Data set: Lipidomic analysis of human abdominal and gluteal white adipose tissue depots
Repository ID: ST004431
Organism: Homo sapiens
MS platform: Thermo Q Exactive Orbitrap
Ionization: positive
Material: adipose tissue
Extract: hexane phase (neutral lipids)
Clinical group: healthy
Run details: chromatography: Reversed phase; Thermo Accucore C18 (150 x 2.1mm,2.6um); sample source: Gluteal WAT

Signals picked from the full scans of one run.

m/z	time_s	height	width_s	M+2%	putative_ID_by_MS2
447.3479	456	2.8e7	40	5
461.3636	456	3.4e6	32	5
483.3456	467	3.2e6	32	5
516.4273	482	1.0e7	24	6	C29H54O6 [M+NH4]+
521.3826	482	6.1e6	24	7	C29H54O6 [M+Na]+
544.4585	482	3.1e6	24	7	C31H58O6 [M+NH4]+
537.3566	482	2.0e6	24	7	C29H54KO6+
429.3738	488	2.7e6	19	5	C29H49O2+
553.3915	501	2.0e6	21	5
531.4093	501	1.9e6	21	7
950.8041	506	2.3e6	11	23
955.7593	506	2.0e6	11	21
1194.8219	517	5.0e6	13	34
544.4587	560	9.5e6	19	7	C31H58O6 [M+NH4]+
549.4141	560	6.2e6	16	7	C31H58O6 [M+Na]+
572.4898	560	2.5e6	19	7	TG 30:0, C33H62O6 [M+NH4]+
430.3812	570	5.5e6	13	6
452.3636	570	3.7e6	13	4
429.3739	570	2.2e6	16	-
385.3475	586	3.5e6	11	-
490.4269	623	3.5e6	16	6	alpha-TOCHOPHERYL ACETATE, C31H52O3 [M+NH4]+
572.4892	634	2.6e6	16	8	TG 30:0, C33H62O6 [M+NH4]+
663.4550	637	4.8e8	13	11	Tris(2,4-di-tert-butylphenyl)phosphate, C42H63O4P [M+H]+
680.4808	637	3.2e8	13	12
685.4357	637	7.6e7	16	11
708.5120	637	6.0e7	19	13
723.5109	637	1.8e7	13	12
726.4624	637	4.3e6	16	11
695.4995	637	3.2e6	19	-
764.5742	639	3.9e6	13	13
701.4099	642	1.1e7	21	15
610.1851	642	7.5e6	13	46
694.4962	645	6.8e6	19	-
608.5261	650	2.1e6	16	-
537.3962	666	1.9e7	13	4
532.4411	666	9.2e6	13	4
560.4721	666	3.4e6	13	5
515.4142	666	3.2e6	13	-
553.3703	666	2.6e6	13	8
684.2046	707	1.3e7	11	50
